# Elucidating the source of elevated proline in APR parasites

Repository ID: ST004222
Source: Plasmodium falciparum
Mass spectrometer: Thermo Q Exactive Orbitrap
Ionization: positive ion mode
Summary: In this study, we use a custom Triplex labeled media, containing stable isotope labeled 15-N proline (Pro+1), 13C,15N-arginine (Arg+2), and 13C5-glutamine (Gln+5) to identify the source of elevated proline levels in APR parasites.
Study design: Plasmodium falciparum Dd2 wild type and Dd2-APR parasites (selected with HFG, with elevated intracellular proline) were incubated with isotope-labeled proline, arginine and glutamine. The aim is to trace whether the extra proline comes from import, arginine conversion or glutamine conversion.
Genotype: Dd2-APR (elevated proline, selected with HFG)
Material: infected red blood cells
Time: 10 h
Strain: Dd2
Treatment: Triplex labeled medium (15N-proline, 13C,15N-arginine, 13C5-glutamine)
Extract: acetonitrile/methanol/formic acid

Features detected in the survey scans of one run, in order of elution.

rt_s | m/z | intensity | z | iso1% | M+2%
273 | 154.990 | 1.3e6 | 1 | 3 | -
273 | 203.931 | 7.2e5 | - | - | -
273 | 304.300 | 6.8e5 | 1 | 22 | -
273 | 205.928 | 5.1e5 | - | - | -
273 | 112.018 | 3.9e5 | - | - | -
273 | 244.958 | 3.4e5 | - | - | -
273 | 144.938 | 3.3e5 | - | - | -
273 | 221.942 | 3.2e5 | - | - | -
273 | 138.996 | 3.1e5 | - | - | -
273 | 142.004 | 2.5e5 | - | - | -
273 | 162.904 | 1.8e5 | - | - | -
273 | 651.146 | 7.0e5 | 1 | 56 | 30
273 | 246.955 | 2.7e5 | - | - | -
273 | 214.123 | 2.3e5 | - | - | -
273 | 123.092 | 3.2e5 | - | - | -
274 | 213.960 | 2.5e5 | - | - | -
274 | 214.100 | 2.2e5 | - | - | -
274 | 231.970 | 1.9e5 | - | - | -
274 | 368.426 | 1.2e6 | - | - | -
274 | 182.986 | 1.0e6 | - | - | -
274 | 110.522 | 4.4e5 | - | - | -
274 | 258.280 | 2.7e5 | - | - | -
274 | 163.991 | 2.0e5 | - | - | -
274 | 223.939 | 1.8e5 | - | - | -
274 | 89.507 | 5.5e5 | - | - | -
274 | 131.930 | 5.5e5 | - | - | -
274 | 205.017 | 3.8e5 | - | - | -
274 | 109.023 | 3.1e5 | - | - | -
274 | 133.927 | 1.8e5 | - | - | -
275 | 214.081 | 1.9e5 | - | - | -
275 | 111.020 | 8.8e5 | - | - | -
275 | 369.429 | 3.4e5 | 1 | 19 | -
275 | 213.983 | 3.2e5 | - | - | -
275 | 97.514 | 2.0e5 | - | - | -
275 | 319.161 | 8.8e5 | 1 | 25 | -
275 | 340.394 | 2.4e5 | - | - | -
275 | 214.058 | 2.3e5 | - | - | -
275 | 169.069 | 2.0e5 | - | - | -
275 | 133.086 | 3.2e5 | - | - | -
275 | 214.101 | 2.1e5 | - | - | -
276 | 377.146 | 4.5e5 | - | - | -
276 | 262.181 | 6.2e5 | - | - | -
277 | 430.390 | 8.9e5 | 1 | 30 | -
277 | 230.248 | 6.2e5 | 1 | 16 | -
277 | 144.938 | 2.7e5 | - | - | -
277 | 402.358 | 6.3e5 | 1 | 24 | -
277 | 89.507 | 3.4e5 | - | - | -
277 | 99.081 | 3.0e5 | - | - | -
277 | 284.332 | 2.5e5 | 1 | 21 | -
277 | 322.192 | 1.9e5 | - | - | -
277 | 214.253 | 1.9e5 | - | - | -
278 | 261.131 | 6.0e5 | 1 | 13 | -
278 | 372.348 | 2.4e5 | - | - | -
278 | 214.173 | 2.3e5 | - | - | -
279 | 239.106 | 5.2e5 | - | - | -
279 | 136.112 | 2.8e5 | - | - | -
279 | 214.007 | 2.3e5 | - | - | -
279 | 223.027 | 2.2e5 | - | - | -
280 | 85.028 | 4.4e5 | - | - | -
280 | 88.039 | 1.9e5 | - | - | -
280 | 134.045 | 1.4e6 | - | - | -
280 | 240.153 | 3.2e5 | 1 | 15 | -
280 | 137.062 | 3.0e5 | - | - | -
280 | 159.040 | 2.4e5 | - | - | -
280 | 174.954 | 6.7e5 | - | - | -
280 | 137.028 | 3.4e5 | - | - | -
280 | 354.052 | 1.8e5 | - | - | -
281 | 134.045 | 1.4e6 | - | - | -
281 | 177.051 | 5.0e5 | - | - | -
281 | 137.040 | 4.6e5 | - | - | -
282 | 137.028 | 7.0e5 | - | - | -
282 | 103.956 | 3.9e5 | - | - | -
282 | 137.003 | 8.5e5 | - | - | -
282 | 144.938 | 2.7e5 | - | - | -
282 | 137.037 | 2.1e5 | - | - | -
282 | 137.056 | 2.0e5 | - | - | -
282 | 123.965 | 2.0e5 | - | - | -
283 | 138.043 | 1.4e6 | - | - | -
283 | 137.087 | 1.0e6 | 1 | 16 | -
283 | 137.062 | 7.6e5 | - | - | -
283 | 203.053 | 2.3e5 | - | - | -
283 | 137.065 | 3.3e5 | - | - | -
284 | 144.938 | 2.2e5 | - | - | -
284 | 137.041 | 8.1e5 | - | - | -
284 | 89.507 | 2.9e5 | - | - | -
284 | 119.035 | 1.9e5 | - | - | -
284 | 137.059 | 1.8e5 | - | - | -
284 | 80.948 | 3.5e5 | - | - | -
284 | 230.140 | 2.4e5 | - | - | -
285 | 110.522 | 2.1e5 | - | - | -
285 | 122.097 | 8.1e5 | - | - | -
285 | 142.123 | 3.0e5 | - | - | -
285 | 276.075 | 2.5e5 | - | - | -
285 | 145.986 | 2.0e5 | - | - | -
285 | 227.151 | 1.8e5 | - | - | -
285 | 304.155 | 6.5e5 | 1 | 31 | -
285 | 127.039 | 3.2e5 | 1 | 17 | -
285 | 369.385 | 2.4e5 | 1 | 29 | -
285 | 119.035 | 2.3e5 | - | - | -
285 | 110.035 | 2.2e5 | - | - | -
285 | 89.507 | 2.2e5 | - | - | -
285 | 155.154 | 1.9e5 | - | - | -
286 | 97.029 | 4.0e5 | - | - | -
286 | 145.050 | 2.4e5 | - | - | -
286 | 180.087 | 2.2e5 | - | - | -
286 | 111.020 | 8.8e5 | - | - | -
286 | 393.152 | 5.4e5 | 1 | 21 | -
286 | 89.507 | 4.5e5 | - | - | -
286 | 86.096 | 4.1e5 | - | - | -
286 | 137.828 | 2.2e5 | - | - | -
286 | 136.270 | 2.2e5 | - | - | -
286 | 133.927 | 2.0e5 | - | - | -
286 | 163.991 | 1.8e5 | - | - | -
286 | 165.114 | 3.2e5 | - | - | -
286 | 306.279 | 2.3e5 | - | - | -
286 | 99.512 | 2.3e5 | - | - | -
286 | 198.098 | 2.1e5 | - | - | -
286 | 100.112 | 2.1e5 | - | - | -
286 | 311.258 | 2.1e5 | - | - | -
286 | 99.014 | 2.0e5 | - | - | -
286 | 149.941 | 1.9e5 | - | - | -
286 | 395.270 | 1.9e5 | - | - | -
286 | 140.011 | 1.8e5 | - | - | -
287 | 308.295 | 7.5e5 | 1 | 26 | -
287 | 341.306 | 7.3e5 | 1 | 25 | -
287 | 335.258 | 5.5e5 | 2 | 33 | -
287 | 617.551 | 4.0e5 | - | - | -
287 | 121.966 | 3.9e5 | - | - | -
287 | 771.517 | 1.1e6 | 1 | 45 | -
287 | 587.504 | 9.9e5 | 1 | 48 | -
287 | 282.279 | 8.8e5 | 1 | 21 | -
287 | 613.520 | 5.7e5 | - | - | -
287 | 155.011 | 4.6e5 | - | - | -
287 | 310.311 | 4.1e5 | - | - | -
287 | 615.536 | 4.0e5 | 1 | 53 | -
287 | 595.473 | 3.1e5 | 1 | 48 | -
287 | 473.267 | 3.1e5 | - | - | -
287 | 585.489 | 2.6e5 | - | - | -
287 | 639.535 | 2.6e5 | 1 | 57 | -
287 | 619.566 | 2.5e5 | 1 | 50 | -
287 | 265.253 | 2.3e5 | - | - | -
287 | 417.241 | 2.3e5 | - | - | -
287 | 363.290 | 2.2e5 | - | - | -
287 | 334.755 | 2.0e5 | - | - | -
287 | 105.070 | 1.8e5 | - | - | -
287 | 766.560 | 1.1e6 | 1 | 55 | -
287 | 775.550 | 1.0e6 | 1 | 51 | -
287 | 747.518 | 9.8e5 | 1 | 35 | -
287 | 629.493 | 9.7e5 | 1 | 44 | 41
287 | 137.003 | 8.5e5 | - | - | -
287 | 137.062 | 7.3e5 | - | - | -
287 | 493.293 | 7.2e5 | 1 | 27 | -
287 | 649.520 | 7.1e5 | 1 | 67 | -
287 | 655.509 | 7.0e5 | 1 | 40 | -
287 | 475.283 | 6.7e5 | 1 | 29 | -
287 | 621.489 | 5.4e5 | 1 | 45 | -
287 | 561.489 | 4.2e5 | 1 | 44 | -
287 | 657.525 | 3.3e5 | 1 | 66 | 48
287 | 327.202 | 3.0e5 | - | - | -
287 | 670.518 | 2.8e5 | 1 | 46 | -
287 | 144.378 | 2.7e5 | - | - | -
287 | 611.504 | 2.5e5 | - | - | -
287 | 617.515 | 2.4e5 | - | - | -
287 | 696.535 | 2.4e5 | - | - | -
287 | 388.255 | 2.2e5 | - | - | -
287 | 415.225 | 2.0e5 | - | - | -
287 | 449.267 | 2.0e5 | - | - | -
287 | 150.378 | 1.9e5 | - | - | -
288 | 773.533 | 8.7e5 | 1 | 48 | -
288 | 173.021 | 8.4e5 | - | - | -
288 | 98.984 | 7.6e5 | - | - | -
288 | 361.274 | 4.1e5 | - | - | -
288 | 745.502 | 4.0e5 | 1 | 39 | -
288 | 769.502 | 3.8e5 | 1 | 44 | -
288 | 571.473 | 3.6e5 | 1 | 47 | -
288 | 144.938 | 3.3e5 | - | - | -
288 | 150.882 | 3.2e5 | 2 | 21 | -
288 | 788.544 | 3.2e5 | - | - | -
288 | 419.256 | 3.1e5 | - | - | -
288 | 577.162 | 2.3e5 | 2 | 100 | -
288 | 280.264 | 2.2e5 | - | - | -
288 | 618.554 | 2.2e5 | - | - | -
288 | 396.269 | 2.1e5 | - | - | -
288 | 344.228 | 5.7e5 | - | - | -
288 | 792.575 | 4.7e5 | - | - | -
288 | 653.494 | 4.5e5 | 1 | 46 | -
288 | 547.473 | 3.6e5 | 1 | 50 | -
288 | 647.505 | 2.9e5 | 1 | 57 | -
288 | 491.278 | 2.1e5 | - | - | -
288 | 649.457 | 2.0e5 | - | - | -
288 | 764.545 | 7.0e5 | 1 | 47 | -
288 | 790.560 | 3.5e5 | 1 | 56 | -
288 | 614.523 | 2.3e5 | - | - | -
288 | 631.564 | 2.2e5 | - | - | -
288 | 387.290 | 2.0e5 | - | - | -
289 | 110.522 | 3.1e5 | - | - | -
289 | 77.038 | 6.2e5 | - | - | -
289 | 137.086 | 4.7e5 | - | - | -
289 | 762.529 | 2.6e5 | - | - | -
289 | 228.069 | 2.3e5 | - | - | -
